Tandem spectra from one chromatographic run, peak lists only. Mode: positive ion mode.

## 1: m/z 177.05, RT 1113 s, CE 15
<mz>70.61 78.98 79.13 79.61 87.03 87.99 117.00 119.06 129.03 132.01 135.01 135.17 159.04 160.05</mz>
<relInt>66 23 41 28 65 19 100 16 18 43 27 41 94 47</relInt>

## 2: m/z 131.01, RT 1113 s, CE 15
<mz>78.99 96.99 105.00</mz>
<relInt>100 79 74</relInt>

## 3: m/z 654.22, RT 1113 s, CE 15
<mz>54.16 59.39 62.22 79.71 97.08 98.44 109.26 118.92 119.00 119.09 131.84 135.01 143.19 148.14 157.45 159.04 160.93 161.93 170.02 177.05 203.34 232.10 270.29 281.85 287.97 302.11 303.67 321.62 324.12 326.49 439.50 472.72 481.51 523.64 526.90 560.43</mz>
<relInt>39 39 34 33 42 46 40 43 39 38 39 39 34 34 37 89 49 38 38 100 34 33 47 43 34 36 38 33 38 33 38 44 34 33 47 50</relInt>

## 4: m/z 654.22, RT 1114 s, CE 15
<mz>57.49 59.65 61.33 100.24 117.19 126.90 135.01 141.04 151.15 159.04 160.05 177.05 177.05 182.93 218.86 289.15 299.14 309.01 319.37 328.90 353.52 371.10 397.13 436.12 437.75 488.43 505.65 522.54 534.78 554.15 572.95 589.32 596.40 609.17 618.69 643.69</mz>
<relInt>10 40 18 100 7 6 11 9 7 45 6 15 17 6 10 9 9 8 10 7 6 8 6 6 6 8 28 12 7 8 6 6 11 13 7 10</relInt>

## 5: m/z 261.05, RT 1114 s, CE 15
<mz>54.26 62.00 63.37 68.05 69.68 72.46 76.66 76.77 76.88 78.42 78.98 86.36 94.99 97.72 100.06 110.56 110.59 134.85 135.08 158.98 161.50 166.11 166.38 175.11 185.84 188.54 192.82 201.20 206.01 211.88 213.17 237.45 238.70 247.84 251.73 254.18</mz>
<relInt>67 41 52 38 53 56 49 64 42 50 43 65 43 84 71 60 48 52 70 37 51 53 100 48 37 83 49 43 82 47 49 70 65 35 58 75</relInt>

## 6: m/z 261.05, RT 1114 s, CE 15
<mz>60.17 69.54 78.99 88.72 90.78 97.48 105.29 106.96 110.93 122.96 124.08 134.09 136.17 140.97 146.95 149.58 181.86 190.98 194.16 204.58 217.42 223.93 246.22</mz>
<relInt>75 53 100 83 70 63 25 35 31 97 33 38 32 38 53 72 42 32 25 32 42 38 38</relInt>

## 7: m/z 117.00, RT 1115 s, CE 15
<mz>51.01 51.90 55.06 58.41 59.05 60.08 64.13 64.90 64.94 69.82 70.94 71.70 71.94 73.26 75.96 78.17 79.08 82.92 85.98 86.30 86.45 93.89 94.90 96.32 101.49 101.94 104.04 106.54 106.84 110.01 110.97 111.69 114.19 114.39 114.56 116.69</mz>
<relInt>41 24 26 39 47 57 42 18 49 70 18 39 18 60 25 37 30 20 31 46 54 35 25 60 38 17 26 42 21 18 23 66 44 37 100 52</relInt>

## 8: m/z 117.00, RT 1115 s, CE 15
<mz>98.65 107.93 108.53 116.62</mz>
<relInt>10 100 33 7</relInt>

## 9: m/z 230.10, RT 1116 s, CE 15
<mz>59.42 65.77 68.85 79.98 131.01 133.08 134.26 134.88 135.01 135.09 137.01 139.02 140.97 143.45 154.76 159.04 160.05 173.08 174.12 185.08 187.08 198.79 204.94 207.50 209.41 214.24</mz>
<relInt>7 12 100 6 13 6 8 49 13 10 11 21 7 6 28 43 21 11 8 11 9 8 8 12 15 11</relInt>

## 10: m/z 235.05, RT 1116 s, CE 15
<mz>67.45 78.98 82.07 101.97 122.95 135.01 138.95 148.97 154.10 191.14 191.97 194.97 195.00 219.01</mz>
<relInt>27 28 59 26 33 54 100 33 39 54 80 41 43 42</relInt>

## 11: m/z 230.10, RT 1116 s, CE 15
<mz>100.48 103.02 105.00 117.00 117.01 129.03 131.01 132.99 135.60 159.04 159.04 197.08 201.11</mz>
<relInt>18 43 85 24 18 22 18 30 27 24 88 100 20</relInt>

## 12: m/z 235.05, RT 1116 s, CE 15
<mz>58.58 60.98 70.64 78.98 79.36 86.29 120.94 124.10 127.28 137.64 138.95 139.95 164.96 201.00 219.01</mz>
<relInt>19 18 14 23 14 13 10 39 16 11 100 20 10 15 11</relInt>

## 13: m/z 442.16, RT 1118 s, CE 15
<mz>54.45 54.52 54.67 58.87 71.38 74.75 79.12 79.67 80.88 93.06 94.91 96.46 111.43 113.58 117.00 118.38 126.07 130.45 131.96 133.03 141.03 148.48 159.04 161.04 171.87 177.06 180.10 192.59 199.18 200.66 209.09 305.93 313.77 368.28 431.77 432.74</mz>
<relInt>13 17 13 13 12 15 12 16 12 12 12 13 12 12 13 12 13 14 11 11 16 20 100 13 13 12 14 11 16 14 18 14 11 14 13 22</relInt>

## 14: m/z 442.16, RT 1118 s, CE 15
<mz>78.98 79.06 80.98 88.08 105.00 115.02 117.00 123.01 130.04 131.01 133.92 159.04 160.04 160.05 161.05 177.05 177.06 215.00 255.09 259.23 261.06 273.99 275.18 284.70 287.54 301.59 306.86 327.22 337.07 353.68 357.26 357.84 367.45 380.75 409.81 412.64</mz>
<relInt>9 5 3 5 10 4 18 5 4 5 5 100 7 3 8 6 9 3 3 4 3 7 4 6 3 3 8 3 3 6 3 11 3 4 6 4</relInt>

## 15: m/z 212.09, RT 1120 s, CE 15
<mz>50.36 51.11 51.68 51.96 52.03 53.28 58.49 59.23 60.56 64.91 66.56 71.06 76.07 85.14 87.66 96.39 99.93 100.14 103.02 110.89 112.09 113.01 126.03 132.03 138.66 139.99 148.74 149.89 156.02 156.93 158.13 165.99 169.45 180.23 184.80 199.41</mz>
<relInt>48 48 47 37 62 77 69 79 48 50 95 52 43 49 59 88 37 70 43 68 35 43 34 42 64 34 100 51 73 45 41 44 54 57 36 49</relInt>

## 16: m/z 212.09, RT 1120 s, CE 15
<mz>78.98 84.93 89.00 97.82 102.04 109.76 111.09 117.00 124.52 131.01 168.13 181.12 199.80 203.02</mz>
<relInt>11 12 30 34 18 28 12 37 100 23 14 13 13 14</relInt>

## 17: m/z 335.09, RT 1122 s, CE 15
<mz>50.61 55.89 77.40 78.99 79.05 80.90 81.07 91.71 115.73 122.95 133.16 138.95 139.95 140.97 148.69 148.97 156.96 156.96 158.96 159.04 161.73 162.98 164.96 182.99 190.98 191.59 192.98 193.13 194.97 201.00 202.98 219.01 261.05 262.05 262.06 330.94</mz>
<relInt>16 12 9 16 11 11 10 11 12 56 12 100 35 15 10 10 17 22 18 18 15 16 17 11 16 9 10 10 18 22 18 69 67 17 11 9</relInt>

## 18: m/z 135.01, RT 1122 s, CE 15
<mz>69.17 78.23 122.55 135.01</mz>
<relInt>100 20 13 10</relInt>

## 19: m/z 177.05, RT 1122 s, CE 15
<mz>56.29 56.99 57.40 57.61 60.30 62.99 63.99 65.04 69.03 76.61 77.01 78.98 81.04 87.02 97.01 101.00 103.02 103.02 104.42 105.00 113.00 113.01 113.08 117.00 118.00 124.90 130.03 131.01 134.09 135.01 137.09 141.03 159.04 159.06 177.05</mz>
<relInt>18 100 14 8 14 23 46 22 9 10 17 63 8 29 7 8 5 29 7 20 35 17 9 8 16 21 13 23 16 17 10 22 58 18 14</relInt>

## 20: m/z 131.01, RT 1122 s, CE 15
<mz>54.16 68.39 70.80 74.00 74.30</mz>
<relInt>16 10 100 6 49</relInt>

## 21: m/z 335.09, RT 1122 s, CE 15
<mz>78.99 81.07 104.94 117.00 120.94 122.96 138.95 139.95 140.96 146.95 148.97 156.96 159.05 162.98 163.99 164.96 165.96 166.94 172.97 174.98 177.00 178.98 181.00 186.98 190.98 190.98 191.98 194.97 201.00 202.97 203.00 217.03 219.01 220.01 250.99 261.05</mz>
<relInt>15 13 6 6 6 15 100 5 6 6 5 13 6 21 7 16 9 6 6 6 7 5 6 5 18 6 5 18 7 6 7 5 52 7 6 41</relInt>

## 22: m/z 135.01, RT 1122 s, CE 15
<mz>79.50</mz>
<relInt>100</relInt>

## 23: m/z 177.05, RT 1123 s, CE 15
<mz>67.05 78.98 79.06 86.99 87.02 99.14 103.02 113.00 117.00 118.00 126.01 129.03 133.06 135.01 141.03 151.08 156.93 159.04 160.05</mz>
<relInt>24 83 23 41 46 20 82 51 47 19 20 19 17 16 27 21 30 100 24</relInt>

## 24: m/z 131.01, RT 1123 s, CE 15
<mz>60.22 60.69 60.77 66.54 70.98 113.00 131.01</mz>
<relInt>66 31 100 54 58 22 30</relInt>

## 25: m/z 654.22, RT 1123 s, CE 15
<mz>50.53 53.10 62.89 73.79 84.60 87.27 92.42 97.79 115.20 122.46 127.30 130.00 134.94 159.04 162.23 164.23 168.28 177.05 180.88 181.05 206.56 206.64 242.11 314.15 448.43 476.88 532.52 534.14 545.49 557.09 564.10 589.81 609.48 609.69 619.34 642.15</mz>
<relInt>50 44 43 59 59 46 44 44 57 45 48 46 64 100 41 68 55 51 40 45 44 64 60 64 61 58 59 58 44 71 61 44 52 48 43 59</relInt>

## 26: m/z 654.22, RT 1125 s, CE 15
<mz>117.00 121.03 131.01 135.01 135.78 159.04 160.00 161.04 161.05 177.05 177.69 177.77 178.05 178.06 215.73 235.06 285.23 297.27 311.29 336.09 381.95 405.17</mz>
<relInt>15 11 18 10 12 100 10 7 15 99 8 18 43 8 17 31 11 9 8 15 10 37</relInt>

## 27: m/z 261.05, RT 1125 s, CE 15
<mz>51.52 52.29 52.49 59.44 64.84 65.95 69.03 69.94 72.26 75.03 76.78 77.44 78.98 81.08 88.08 89.29 93.28 101.06 108.08 108.22 111.49 117.42 140.35 143.01 147.90 160.91 165.06 177.09 182.88 190.06 206.71 207.34 210.86 230.27 246.96 252.83</mz>
<relInt>71 78 54 52 55 50 45 45 56 45 100 57 49 44 45 75 52 69 41 52 72 63 57 53 98 56 40 46 60 55 51 81 53 60 39 51</relInt>

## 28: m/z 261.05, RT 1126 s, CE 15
<mz>52.96 68.01 79.05 81.07 83.22 86.82 104.94 106.07 107.45 113.10 122.95 136.07 136.97 138.95 140.96 141.10 146.93 146.95 146.99 156.96 162.98 162.98 175.89 178.00 181.00 184.02 184.56 185.96 189.00 190.97 199.55 201.54 202.08 202.57 212.34 247.18</mz>
<relInt>20 17 53 22 27 22 53 17 28 27 80 17 43 24 43 23 32 18 30 100 16 51 70 19 29 27 40 30 17 22 28 17 33 20 29 17</relInt>

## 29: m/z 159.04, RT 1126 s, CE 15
<mz>50.66 51.12 51.93 54.02 55.98 61.10 61.28 62.99 66.46 69.03 72.01 73.49 76.80 80.98 88.25 88.97 95.00 95.77 96.80 103.38 106.05 109.11 110.03 111.92 112.41 114.49 115.02 120.88 124.16 127.02 128.83 130.62 133.76 142.47 155.07 159.09</mz>
<relInt>60 73 43 35 34 70 73 35 69 38 33 64 88 70 68 100 52 74 76 55 38 47 53 45 56 73 35 36 60 39 46 56 66 69 39 35</relInt>

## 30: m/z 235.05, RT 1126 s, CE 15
<mz>59.19 78.99 97.07 106.84 108.16 110.00 112.09 113.53 120.95 130.04 135.01 138.95 139.95 145.40 152.96 162.54 164.96 167.78 172.34 174.97 177.10 178.43 179.98 190.98 193.85 195.04 197.40 201.17 203.23 204.12 207.43 210.36 211.19 213.14 225.94</mz>
<relInt>21 26 10 10 13 19 10 14 18 9 23 100 8 20 10 13 10 11 13 7 16 7 13 31 11 12 13 10 8 9 11 9 12 33 20</relInt>

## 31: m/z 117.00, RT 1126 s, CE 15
<mz>55.80 82.94</mz>
<relInt>100 93</relInt>

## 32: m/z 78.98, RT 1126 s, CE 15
<mz>53.24 64.47 67.11</mz>
<relInt>94 61 100</relInt>

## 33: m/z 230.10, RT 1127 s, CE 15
<mz>59.00 79.98 95.10 97.01 99.02 100.02 113.00 115.02 118.00 119.02 130.04 131.01 131.07 132.02 133.03 153.10 159.04 160.04 160.05 170.97 173.03 173.08 185.09 190.12 214.98</mz>
<relInt>46 33 35 85 29 36 81 23 48 85 56 22 29 38 32 28 100 87 25 22 22 33 30 33 25</relInt>

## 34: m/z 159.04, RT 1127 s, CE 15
<mz>50.03 71.06 85.01 89.51 97.01 111.02 117.00 127.02 130.10 131.05 141.03 141.05 146.32 159.01 159.05</mz>
<relInt>37 35 71 36 31 29 36 25 27 46 29 100 27 44 66</relInt>

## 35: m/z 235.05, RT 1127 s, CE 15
<mz>52.83 52.85 53.35 64.99 78.99 91.05 115.00 116.02 118.93 122.95 132.61 138.95 139.07 140.95 140.97 141.21 152.11 158.95 159.04 164.00 164.96 166.13 176.47 194.97 202.09</mz>
<relInt>34 6 100 6 10 9 12 9 12 17 11 98 15 10 16 7 11 12 10 6 22 7 7 18 15</relInt>

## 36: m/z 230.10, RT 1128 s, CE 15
<mz>52.40 78.98 101.01 105.00 115.02 116.28 117.00 128.09 129.03 131.01 131.08 135.00 135.01 144.08 149.12 151.08 168.05 204.17 230.18</mz>
<relInt>19 40 23 17 25 17 98 36 37 57 51 10 63 40 100 28 16 27 41</relInt>

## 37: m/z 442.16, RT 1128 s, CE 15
<mz>60.69 67.92 72.12 72.25 78.98 81.49 82.38 83.45 97.26 104.25 110.09 110.21 131.01 135.66 159.04 159.93 160.05 160.26 162.40 177.05 189.05 211.47 219.79 220.00 223.78 230.77 272.53 272.68 275.28 280.76 324.09 337.52 386.34 387.73 413.38 421.34</mz>
<relInt>63 18 21 19 21 26 39 25 21 20 21 36 18 28 100 18 33 35 21 35 20 22 21 26 43 24 24 20 18 21 20 33 29 20 21 30</relInt>

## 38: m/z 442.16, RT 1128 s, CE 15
<mz>78.99 105.00 112.38 113.10 114.01 123.37 129.03 131.01 135.00 135.01 136.82 137.00 159.04 159.05 160.02 160.05 178.06 206.43 253.65 260.11 261.85 277.27 285.01 310.60 314.15 335.09 345.86 373.06 376.67 377.89 388.52 408.84 423.44 432.94 442.24 442.42</mz>
<relInt>51 19 8 16 30 13 8 41 19 17 10 11 100 48 8 7 12 8 11 13 13 11 10 10 20 10 17 9 12 17 14 8 20 11 12 12</relInt>

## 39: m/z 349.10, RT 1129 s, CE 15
<mz>52.66 59.87 59.96 63.27 63.63 72.81 81.07 89.08 92.37 110.65 122.95 123.95 127.47 137.19 138.95 158.12 162.98 164.96 169.01 172.02 186.98 189.27 190.31 194.76 198.36 201.00 215.64 219.01 234.46 244.18 261.05 261.20 294.19 329.94 337.10 346.62</mz>
<relInt>22 21 23 27 23 22 27 23 22 28 61 23 32 31 100 23 43 44 22 33 43 25 38 28 30 59 24 64 22 23 64 62 33 22 20 33</relInt>

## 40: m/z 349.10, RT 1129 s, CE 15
<mz>92.40 97.07 100.91 101.00 104.95 106.98 122.95 134.96 136.97 138.95 140.96 146.95 148.97 158.55 162.98 162.99 163.98 164.96 168.26 168.62 174.98 178.00 182.99 189.00 201.00 216.23 219.00 219.01 244.11 245.73 261.06 262.05 279.19 293.33 325.85 347.08</mz>
<relInt>26 17 17 17 17 20 99 17 19 94 28 42 28 20 52 24 25 22 17 18 41 22 25 41 52 20 33 87 16 42 100 20 50 18 21 18</relInt>

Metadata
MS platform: Waters SYNAPT G2-S
